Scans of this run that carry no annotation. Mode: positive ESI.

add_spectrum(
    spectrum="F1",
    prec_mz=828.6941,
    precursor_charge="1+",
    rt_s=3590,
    mz=np.array([184.073,513.752,604.707,648.808,687.724,705.684,769.666,785.617,798.651,810.890]),
    intensity=np.array([49.3,24.2,28.2,19.5,29.6,29.0,41.6,100.0,24.0,26.2])
)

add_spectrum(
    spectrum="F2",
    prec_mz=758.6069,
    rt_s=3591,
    mz=np.array([184.030,364.276,365.271,390.239,391.358,392.309,394.323,617.693,699.562,740.773]),
    intensity=np.array([100.0,11.3,16.6,12.7,16.5,10.2,11.2,86.4,10.5,14.1])
)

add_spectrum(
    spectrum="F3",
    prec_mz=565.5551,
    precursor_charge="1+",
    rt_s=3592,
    mz=np.array([155.179,169.175,183.214,281.302,291.259,299.213,309.358,509.448,547.537,558.246]),
    intensity=np.array([20.7,19.1,49.2,57.7,31.8,15.4,100.0,31.0,45.1,17.4])
)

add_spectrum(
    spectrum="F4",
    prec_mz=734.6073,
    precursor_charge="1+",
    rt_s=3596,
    mz=np.array([184.030,185.139,589.626,591.731,592.786,593.647,611.556]),
    intensity=np.array([100.0,3.5,10.5,3.1,4.9,43.9,12.0])
)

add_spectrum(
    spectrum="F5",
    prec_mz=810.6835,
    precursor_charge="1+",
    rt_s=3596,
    mz=np.array([146.982,184.073,207.998,605.549,627.530,751.519]),
    intensity=np.array([26.3,100.0,3.1,10.1,15.8,4.6])
)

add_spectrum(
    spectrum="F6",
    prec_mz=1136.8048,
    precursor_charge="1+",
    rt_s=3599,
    mz=np.array([632.797,637.532,650.964,830.751,1008.383,1049.311,1092.896,1119.193,1119.798,1136.797]),
    intensity=np.array([33.7,18.5,20.7,11.6,24.1,12.5,12.1,32.3,15.2,100.0])
)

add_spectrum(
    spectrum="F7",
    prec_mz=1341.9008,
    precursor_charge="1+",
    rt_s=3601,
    mz=np.array([530.047,811.390,973.441,1017.849,1060.223,1139.067,1161.718,1179.761,1212.535,1323.879]),
    intensity=np.array([9.0,10.5,13.0,4.3,5.8,6.9,4.6,100.0,3.5,44.6])
)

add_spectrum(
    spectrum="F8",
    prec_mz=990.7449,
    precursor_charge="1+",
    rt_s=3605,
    mz=np.array([396.332,468.363,595.760,648.921,666.725,828.749,876.755,912.560,932.150,972.788]),
    intensity=np.array([23.5,19.6,17.9,26.8,20.9,30.9,17.7,17.1,23.7,100.0])
)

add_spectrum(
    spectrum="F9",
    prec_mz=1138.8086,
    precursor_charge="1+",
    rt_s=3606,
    mz=np.array([498.438,591.803,633.867,677.687,728.620,752.667,857.882,988.741,1094.983,1120.962]),
    intensity=np.array([5.6,9.6,5.6,5.7,7.6,7.2,8.5,5.9,13.1,100.0])
)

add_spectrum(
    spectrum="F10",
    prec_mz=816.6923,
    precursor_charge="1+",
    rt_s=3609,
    mz=np.array([125.000,184.073,185.077,186.077]),
    intensity=np.array([3.4,100.0,26.5,14.8])
)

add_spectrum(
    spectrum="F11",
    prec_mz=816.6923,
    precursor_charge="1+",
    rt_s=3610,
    mz=np.array([184.020,185.009,186.090,631.555,757.519,773.706,798.764]),
    intensity=np.array([100.0,30.8,13.5,11.3,15.8,4.5,17.2])
)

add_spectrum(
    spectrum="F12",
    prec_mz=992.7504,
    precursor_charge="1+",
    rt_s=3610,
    mz=np.array([389.104,635.359,724.630,809.709,932.476,933.624,935.110,956.521,974.679,975.588]),
    intensity=np.array([20.7,12.9,13.4,14.4,40.9,89.1,19.1,13.9,100.0,13.5])
)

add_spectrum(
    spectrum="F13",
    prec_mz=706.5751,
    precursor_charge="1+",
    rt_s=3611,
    mz=np.array([183.974,208.193,334.112,523.376,559.464,565.606,580.413,582.558,635.985,646.557]),
    intensity=np.array([69.1,44.2,33.3,75.1,33.4,100.0,60.0,34.0,44.1,36.2])
)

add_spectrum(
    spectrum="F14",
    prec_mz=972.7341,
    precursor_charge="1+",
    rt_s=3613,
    mz=np.array([264.234,384.377,618.682,630.663,632.708,648.664,792.715,810.733]),
    intensity=np.array([4.3,3.4,8.6,100.0,11.0,91.3,5.0,34.8])
)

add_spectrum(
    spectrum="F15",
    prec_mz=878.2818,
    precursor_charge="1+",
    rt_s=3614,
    mz=np.array([639.421,640.381,694.546,695.515,800.567,817.669,818.601,819.644,859.782,860.776]),
    intensity=np.array([9.2,10.9,100.0,8.2,3.3,10.2,27.5,10.0,13.6,4.5])
)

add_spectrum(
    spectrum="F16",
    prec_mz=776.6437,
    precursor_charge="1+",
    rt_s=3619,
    mz=np.array([184.021,185.043,186.073,652.682,733.599]),
    intensity=np.array([40.0,11.9,4.8,100.0,3.8])
)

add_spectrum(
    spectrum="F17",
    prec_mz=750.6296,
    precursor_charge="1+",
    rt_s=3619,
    mz=np.array([184.039,626.616,627.584]),
    intensity=np.array([10.8,100.0,15.4])
)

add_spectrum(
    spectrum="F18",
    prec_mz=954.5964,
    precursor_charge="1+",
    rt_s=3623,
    mz=np.array([264.324,612.835,614.642,630.777,770.683,771.834,894.728,936.181,937.055,945.334]),
    intensity=np.array([49.2,47.1,39.1,71.1,32.0,27.4,68.2,50.1,100.0,29.9])
)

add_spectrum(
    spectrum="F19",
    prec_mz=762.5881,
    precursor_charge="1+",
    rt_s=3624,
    mz=np.array([184.102,185.052,429.308,616.694,638.740,731.543,735.760,744.739,745.703]),
    intensity=np.array([100.0,5.2,5.2,6.1,27.0,4.2,5.6,7.7,3.9])
)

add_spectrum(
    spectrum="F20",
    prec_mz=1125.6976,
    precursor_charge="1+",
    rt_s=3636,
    mz=np.array([899.526,955.486,1011.722,1012.742,1049.992,1067.172,1067.809,1107.931]),
    intensity=np.array([32.4,70.4,100.0,8.8,3.6,5.8,50.0,6.7])
)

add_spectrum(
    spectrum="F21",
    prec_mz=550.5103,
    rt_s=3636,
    mz=np.array([107.049,108.052,149.060,150.063,184.073,270.241,476.735]),
    intensity=np.array([9.8,7.3,9.1,6.0,100.0,4.6,3.4])
)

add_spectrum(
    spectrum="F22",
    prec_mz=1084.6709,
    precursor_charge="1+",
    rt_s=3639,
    mz=np.array([264.200,272.070,548.228,748.923,772.607,800.466,971.524,1024.270,1041.517,1066.843]),
    intensity=np.array([15.2,29.7,16.4,16.3,16.8,32.8,26.1,29.8,20.7,100.0])
)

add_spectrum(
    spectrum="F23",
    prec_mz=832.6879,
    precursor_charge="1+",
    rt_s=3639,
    mz=np.array([184.079,446.472,630.627,773.670,774.863,788.729,789.637,803.056,805.833,815.160]),
    intensity=np.array([68.6,55.1,19.9,89.6,14.9,21.9,18.6,100.0,23.8,26.2])
)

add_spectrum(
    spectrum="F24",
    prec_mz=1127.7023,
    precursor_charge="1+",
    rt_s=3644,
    mz=np.array([900.654,901.529,955.707,956.691,957.695,1012.788,1013.709,1067.580,1069.746,1110.069]),
    intensity=np.array([13.4,13.3,12.3,27.6,74.6,24.6,100.0,27.3,17.2,16.2])
)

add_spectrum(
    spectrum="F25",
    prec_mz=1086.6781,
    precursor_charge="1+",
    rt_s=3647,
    mz=np.array([388.033,498.322,704.775,836.784,1013.610,1026.549,1059.728,1068.343,1069.185,1069.840]),
    intensity=np.array([13.8,57.3,13.9,10.9,31.7,16.0,16.5,26.3,30.2,100.0])
)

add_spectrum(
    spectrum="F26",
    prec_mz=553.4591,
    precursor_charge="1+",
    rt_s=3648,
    mz=np.array([269.151,482.335,496.388,497.435,498.481,535.421,547.037]),
    intensity=np.array([3.6,3.2,27.6,100.0,6.2,4.1,3.7])
)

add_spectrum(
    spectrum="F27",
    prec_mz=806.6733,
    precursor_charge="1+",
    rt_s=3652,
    mz=np.array([264.252,278.307,614.816,626.626,628.727,644.669,747.528]),
    intensity=np.array([20.2,15.8,4.2,100.0,9.4,29.9,4.3])
)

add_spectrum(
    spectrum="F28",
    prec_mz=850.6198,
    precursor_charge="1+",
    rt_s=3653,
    mz=np.array([184.105,650.130,667.625,669.026,709.759,752.639,763.577,791.673,792.504,832.925]),
    intensity=np.array([86.8,7.9,35.7,7.6,56.3,15.9,8.3,100.0,11.4,7.9])
)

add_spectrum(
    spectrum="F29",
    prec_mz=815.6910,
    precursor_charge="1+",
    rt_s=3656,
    mz=np.array([184.040,185.004,186.086,756.669,797.881]),
    intensity=np.array([100.0,20.0,3.4,3.3,17.7])
)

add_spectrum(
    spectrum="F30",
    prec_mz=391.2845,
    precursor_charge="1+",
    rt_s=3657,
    mz=np.array([151.177,195.116,293.257,294.309,295.184,299.184,361.225,373.303]),
    intensity=np.array([5.5,6.2,6.4,100.0,4.5,8.3,3.1,7.3])
)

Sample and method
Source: Homo sapiens
Acquired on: LTQ Orbitrap Velos
Sample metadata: time: 48 h; material: cultured lung cells, lipid extract; extract: MPLEx chloroform/methanol, organic phase (lipids); treatment: pandemic H1N1 influenza virus (Cal04); strain: Calu-3; method: lipidomics LC-MS/MS, positive mode, C18 column, LTQ Orbitrap Velos
Dataset: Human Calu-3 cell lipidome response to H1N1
